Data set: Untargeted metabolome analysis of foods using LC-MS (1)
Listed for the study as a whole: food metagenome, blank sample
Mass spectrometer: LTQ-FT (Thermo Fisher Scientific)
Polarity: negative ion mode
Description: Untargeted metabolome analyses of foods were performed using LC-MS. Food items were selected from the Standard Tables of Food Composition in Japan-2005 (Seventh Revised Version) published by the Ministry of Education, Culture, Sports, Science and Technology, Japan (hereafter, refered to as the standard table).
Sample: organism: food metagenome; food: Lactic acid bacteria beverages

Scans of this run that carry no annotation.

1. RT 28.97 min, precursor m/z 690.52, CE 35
strong (>30%): 293.09 550.95 558.26 582.92 599.96 644.04 645.01 650.40 671.71 672.47 673.18
medium (5-30%): 478.87 574.29 600.94 625.81 664.11 675.70 681.12

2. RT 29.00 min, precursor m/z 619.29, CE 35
strong (>30%): 415.31 487.38 541.42 559.40
medium (5-30%): 241.18 427.41 457.36 469.34 473.38 499.42 517.36 523.41 601.36
weak (<5%): 284.20 397.21 453.39 455.39 529.33

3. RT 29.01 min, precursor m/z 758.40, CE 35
strong (>30%): 740.47
medium (5-30%): 425.38 455.31 473.34 710.37 722.40 728.48
weak (<5%): 437.19 629.50

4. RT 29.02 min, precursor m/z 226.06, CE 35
strong (>30%): 180.10
medium (5-30%): 178.04 179.47 182.12 206.10
weak (<5%): 149.79 165.98 197.87 208.09

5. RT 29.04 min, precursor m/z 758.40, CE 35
strong (>30%): 740.49
medium (5-30%): 425.33 455.34 473.44 710.47 728.40
weak (<5%): 571.22 629.38 722.39

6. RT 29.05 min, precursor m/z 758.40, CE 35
strong (>30%): 740.44 741.52
medium (5-30%): 425.47 426.44 455.38 473.43 474.39 722.37 723.44 728.48 729.50
weak (<5%): 240.18 443.36 456.29 710.38 711.42

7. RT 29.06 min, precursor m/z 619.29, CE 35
strong (>30%): 415.28 416.27 487.31 488.43 559.38 560.38
medium (5-30%): 241.20 453.22 457.37 499.37 517.45 518.45 523.24 541.33 542.38 601.36 602.47
weak (<5%): 524.34

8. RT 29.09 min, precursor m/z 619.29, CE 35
strong (>30%): 415.32 487.41 488.34 559.32
medium (5-30%): 241.17 416.39 427.29 457.29 458.24 469.36 499.20 517.32 523.28 541.33 542.29 560.39 601.38 602.44

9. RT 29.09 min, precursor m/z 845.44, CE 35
strong (>30%): 783.38 801.47
medium (5-30%): 656.53 668.46 686.53 753.48 827.40
weak (<5%): 764.78 765.54

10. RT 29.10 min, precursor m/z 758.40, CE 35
strong (>30%): 740.44 741.55
medium (5-30%): 425.30 455.21 473.43 474.36 711.53 728.54 729.53
weak (<5%): 241.03 266.11 426.38 443.46 456.26 629.50 710.38 722.59 723.53

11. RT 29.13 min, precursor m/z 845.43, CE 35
strong (>30%): 783.41 801.49
medium (5-30%): 656.44 668.44 686.52 753.53 765.54 827.42

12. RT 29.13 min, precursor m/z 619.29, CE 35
strong (>30%): 415.30 416.38 487.39 541.30 559.32 560.45
medium (5-30%): 241.22 457.34 469.37 488.37 499.28 500.44 517.34 523.40 524.39 542.37 601.31 602.24

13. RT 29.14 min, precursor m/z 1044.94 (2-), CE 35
strong (>30%): 981.43 983.47 1015.35 1074.49 1106.51 1985.78
medium (5-30%): 949.45 950.63 966.55 982.51 998.42 1016.20 1023.05 1090.29 1107.86 1108.71 1109.64 1140.39

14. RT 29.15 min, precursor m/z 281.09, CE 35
strong (>30%): 235.06
medium (5-30%): 263.23
weak (<5%): 100.91 155.04 191.09 219.23 221.16 237.24 245.02 251.18 253.09

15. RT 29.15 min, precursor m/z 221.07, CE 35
strong (>30%): 101.00 112.87 131.01 160.98 202.99
medium (5-30%): 84.93 86.88 88.89 110.93 118.99 128.83 143.03 149.02 159.04 177.13 191.09 193.09 203.96

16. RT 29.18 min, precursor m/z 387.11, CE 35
strong (>30%): 341.12
weak (<5%): 160.89 369.14

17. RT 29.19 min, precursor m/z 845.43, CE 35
strong (>30%): 783.43 801.46
medium (5-30%): 656.55 668.54 686.46 753.41 827.30
weak (<5%): 669.50 765.48 815.55

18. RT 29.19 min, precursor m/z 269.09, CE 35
strong (>30%): 88.90 178.99
medium (5-30%): 142.84 160.94 239.14 241.14 251.23
weak (<5%): 118.96 209.01 221.08 222.97 225.09 233.00

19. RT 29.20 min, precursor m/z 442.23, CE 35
strong (>30%): 209.10 242.12 248.17 266.15 296.15 412.30 424.27
medium (5-30%): 127.73 198.20 206.13 224.12 278.18 368.29 394.32 406.11
weak (<5%): 265.44 381.08 398.27

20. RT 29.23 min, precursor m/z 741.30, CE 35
strong (>30%): 723.34
medium (5-30%): 706.29
weak (<5%): 594.45 608.33 679.40 705.38

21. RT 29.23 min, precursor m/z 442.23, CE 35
strong (>30%): 209.21 242.20 248.11 296.20 412.43 424.27
medium (5-30%): 224.10 265.61 266.27 368.35 394.34 406.26
weak (<5%): 127.10 206.24 278.29 380.39 381.33 425.35

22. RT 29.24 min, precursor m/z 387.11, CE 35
strong (>30%): 341.13

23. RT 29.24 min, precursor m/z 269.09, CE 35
strong (>30%): 88.94 179.01
medium (5-30%): 161.03 209.22 251.07
weak (<5%): 112.97 118.94 143.16 223.13 225.05 241.02

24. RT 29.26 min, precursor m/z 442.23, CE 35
strong (>30%): 209.13 242.13 248.17 266.05 296.17 412.35 424.30
medium (5-30%): 224.20 368.34 394.32
weak (<5%): 128.01 180.23 198.10 206.14 278.20 381.46 396.11 406.32

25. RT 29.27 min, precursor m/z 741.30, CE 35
strong (>30%): 723.33
medium (5-30%): 706.39
weak (<5%): 594.14 608.44 679.41 705.44

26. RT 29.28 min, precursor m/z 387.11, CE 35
strong (>30%): 341.15
weak (<5%): 161.09

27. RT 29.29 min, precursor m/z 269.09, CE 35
strong (>30%): 88.90 179.04
weak (<5%): 143.04 161.06 197.01 208.97 220.97 223.11 225.07 233.06 239.27 251.17

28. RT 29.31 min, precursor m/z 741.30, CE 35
strong (>30%): 723.42
medium (5-30%): 679.35 706.23
weak (<5%): 608.41 661.21 705.34

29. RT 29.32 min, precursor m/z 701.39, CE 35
strong (>30%): 657.47
medium (5-30%): 542.34 639.40 683.43
weak (<5%): 512.48 609.46 684.39

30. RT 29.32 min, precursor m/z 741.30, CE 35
strong (>30%): 723.35 724.41
medium (5-30%): 680.33 706.28 707.40
weak (<5%): 577.29 608.74 609.47 662.30 679.36 689.30

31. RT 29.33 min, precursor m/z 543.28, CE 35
strong (>30%): 499.37

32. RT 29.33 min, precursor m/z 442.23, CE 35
strong (>30%): 209.13 242.15 248.18 266.01 296.16 412.33 424.27
medium (5-30%): 206.10 210.14 224.10 243.23 249.11 267.13 278.09 297.24 394.45 413.39 425.30

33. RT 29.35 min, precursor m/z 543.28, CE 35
strong (>30%): 499.35

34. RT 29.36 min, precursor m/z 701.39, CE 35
strong (>30%): 657.47
medium (5-30%): 512.41 542.49 609.42 639.47 683.46
weak (<5%): 684.32

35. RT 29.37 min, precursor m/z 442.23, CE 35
strong (>30%): 209.13 242.18 248.15 249.21 265.97 296.17 412.29 424.29
medium (5-30%): 210.15 224.07 243.16 267.07 297.19 368.45 381.32 394.38 413.24 425.28

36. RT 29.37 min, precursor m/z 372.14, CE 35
strong (>30%): 312.25

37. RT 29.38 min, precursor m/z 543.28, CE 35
strong (>30%): 499.37 500.45

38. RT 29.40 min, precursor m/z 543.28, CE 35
strong (>30%): 499.35

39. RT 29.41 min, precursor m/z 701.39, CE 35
strong (>30%): 657.49
medium (5-30%): 542.49 639.42 684.48
weak (<5%): 512.49 524.49 609.39 640.49 683.41

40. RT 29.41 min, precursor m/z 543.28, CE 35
strong (>30%): 499.34 500.34

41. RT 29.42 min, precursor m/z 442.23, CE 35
strong (>30%): 209.17 242.15 248.15 265.98 296.17 424.26
medium (5-30%): 210.24 224.16 243.16 249.19 267.19 297.12 368.24 394.42 395.42 412.36 413.37 425.35

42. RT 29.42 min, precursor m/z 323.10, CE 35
strong (>30%): 160.93 277.13
medium (5-30%): 100.97 112.99 119.01 142.88 172.97 200.96 215.03 233.09 263.02 279.15 281.23 293.27 294.95 305.00
weak (<5%): 179.05 185.06

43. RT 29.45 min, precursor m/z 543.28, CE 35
strong (>30%): 499.39 500.33

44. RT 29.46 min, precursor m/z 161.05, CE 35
strong (>30%): 88.94 130.98
medium (5-30%): 84.94 96.90 100.96 112.83 142.90
weak (<5%): 58.89 70.92 72.81 80.98 82.94 98.96 117.00 132.86

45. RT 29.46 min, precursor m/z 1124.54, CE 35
strong (>30%): 800.58 926.59 944.52
medium (5-30%): 842.47 884.57
weak (<5%): 502.38 781.47 896.47 908.49 1106.33

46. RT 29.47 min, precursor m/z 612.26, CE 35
strong (>30%): 594.31
medium (5-30%): 479.37 559.25 577.38
weak (<5%): 575.73 576.35

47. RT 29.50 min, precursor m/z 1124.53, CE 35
strong (>30%): 800.53 926.54 944.56
medium (5-30%): 842.42 884.52
weak (<5%): 502.33 781.50 866.48 908.74

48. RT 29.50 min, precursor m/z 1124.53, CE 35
strong (>30%): 800.53 801.58 926.48 944.48 945.53
medium (5-30%): 842.51 843.54 884.53 885.55 927.48
weak (<5%): 781.44 866.42 908.45

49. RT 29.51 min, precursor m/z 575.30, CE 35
strong (>30%): 531.31
medium (5-30%): 487.38 501.42 545.43
weak (<5%): 513.34 557.29

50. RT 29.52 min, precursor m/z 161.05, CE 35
strong (>30%): 88.96
medium (5-30%): 82.97 96.93 100.97 112.98 130.99 142.98
weak (<5%): 58.84 70.93 73.01 84.97 87.01 116.95 132.46

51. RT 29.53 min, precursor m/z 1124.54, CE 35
strong (>30%): 800.48 926.59 944.50
medium (5-30%): 842.55 884.50
weak (<5%): 502.34 781.45 866.55 908.52

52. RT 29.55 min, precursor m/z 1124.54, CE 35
strong (>30%): 800.51 926.53 944.54 945.50
medium (5-30%): 801.47 842.49 843.53 884.47 885.60 927.59
weak (<5%): 502.45 781.49 866.56 908.50

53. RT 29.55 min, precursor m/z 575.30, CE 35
strong (>30%): 531.34
medium (5-30%): 487.35 501.39 545.37
weak (<5%): 513.31 557.35

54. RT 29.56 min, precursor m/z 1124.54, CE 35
strong (>30%): 800.72 801.53 927.56 928.55 945.55 946.58
medium (5-30%): 802.55 843.42 885.51 886.56 926.77 944.73
weak (<5%): 782.59 844.49 867.46 884.41 909.53

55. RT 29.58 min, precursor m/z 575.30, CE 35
strong (>30%): 531.34
medium (5-30%): 487.32 501.43 513.37 545.32
weak (<5%): 557.43

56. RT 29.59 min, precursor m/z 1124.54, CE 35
strong (>30%): 800.51 926.51 944.56 945.57
medium (5-30%): 801.52 842.55 843.60 884.48 885.47 927.54
weak (<5%): 782.37 866.55 908.47

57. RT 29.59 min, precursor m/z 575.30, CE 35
strong (>30%): 531.37
medium (5-30%): 487.44 532.33 545.35
weak (<5%): 488.37 501.40 513.34 557.39

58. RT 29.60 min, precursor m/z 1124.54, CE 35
strong (>30%): 801.50 927.57 945.57 946.59
medium (5-30%): 800.50 802.59 843.49 844.58 885.50 886.61 926.62 928.58 944.68
weak (<5%): 502.38 842.47 884.53 909.50 1036.14

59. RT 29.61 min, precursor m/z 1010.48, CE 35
strong (>30%): 686.44 728.50 830.47
medium (5-30%): 642.47 768.47 770.37 786.49 812.60 966.32 992.65
weak (<5%): 395.35 580.56 598.54 640.42 684.30 726.41

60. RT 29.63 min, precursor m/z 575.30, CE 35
strong (>30%): 531.35
medium (5-30%): 487.42 501.36 532.42 545.33
weak (<5%): 488.36 513.31 546.37 557.33

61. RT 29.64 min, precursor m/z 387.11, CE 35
strong (>30%): 341.13

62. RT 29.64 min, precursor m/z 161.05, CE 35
strong (>30%): 88.86
medium (5-30%): 96.93 100.86 112.99 131.00 142.99
weak (<5%): 58.97 70.97 72.95 82.93 84.89 132.95

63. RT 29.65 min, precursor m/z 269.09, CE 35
strong (>30%): 88.93 179.00
medium (5-30%): 161.00 208.96 225.13 241.06 251.18
weak (<5%): 142.88 177.50 207.18 223.08 233.00 239.09

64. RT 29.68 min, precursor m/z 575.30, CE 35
strong (>30%): 531.35
medium (5-30%): 487.34 532.36 545.36
weak (<5%): 488.45 501.34 513.39 557.34

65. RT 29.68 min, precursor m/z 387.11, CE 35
strong (>30%): 341.14
weak (<5%): 369.14

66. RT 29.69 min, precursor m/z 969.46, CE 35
strong (>30%): 807.57
medium (5-30%): 849.60 879.58
weak (<5%): 938.06

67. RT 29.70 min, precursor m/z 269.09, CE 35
strong (>30%): 89.00 178.94
medium (5-30%): 118.99 160.83 225.20 251.13
weak (<5%): 121.06 143.02 148.89 181.09 191.17 197.17 209.10 223.06 233.14 239.14 241.06

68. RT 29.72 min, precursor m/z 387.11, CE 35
strong (>30%): 341.22
weak (<5%): 160.98

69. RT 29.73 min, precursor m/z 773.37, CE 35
strong (>30%): 729.55
medium (5-30%): 685.45 699.43 711.50 728.95 755.44
weak (<5%): 354.36 384.16 428.17 557.27 667.40 672.37 743.48

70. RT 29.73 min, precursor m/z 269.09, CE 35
strong (>30%): 88.93 178.93
medium (5-30%): 160.85 251.00
weak (<5%): 112.86 124.99 149.00 221.01 223.07 225.04 238.95 241.17

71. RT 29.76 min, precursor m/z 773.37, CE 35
strong (>30%): 729.42
medium (5-30%): 685.37 711.49 755.47
weak (<5%): 354.31 557.36 667.47 672.40 699.44 743.61

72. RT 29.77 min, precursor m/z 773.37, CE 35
strong (>30%): 729.42 730.40
medium (5-30%): 685.41 711.48 712.49 755.43 756.42
weak (<5%): 354.28 355.25 668.49 672.50 673.60 686.40 699.45 700.53 743.53

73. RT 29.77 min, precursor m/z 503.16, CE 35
strong (>30%): 160.95 341.20
medium (5-30%): 336.10 413.19 431.18 456.60 458.63 484.59
weak (<5%): 241.21 302.19 395.38 402.86 407.22 441.67 442.34 443.15 482.66 485.25

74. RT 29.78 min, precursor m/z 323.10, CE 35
strong (>30%): 277.16
medium (5-30%): 112.95 161.06 178.88 202.98 233.12 235.10 279.03 281.23 293.19 305.19
weak (<5%): 118.96 143.01 159.02 167.11 227.12 244.64 265.33
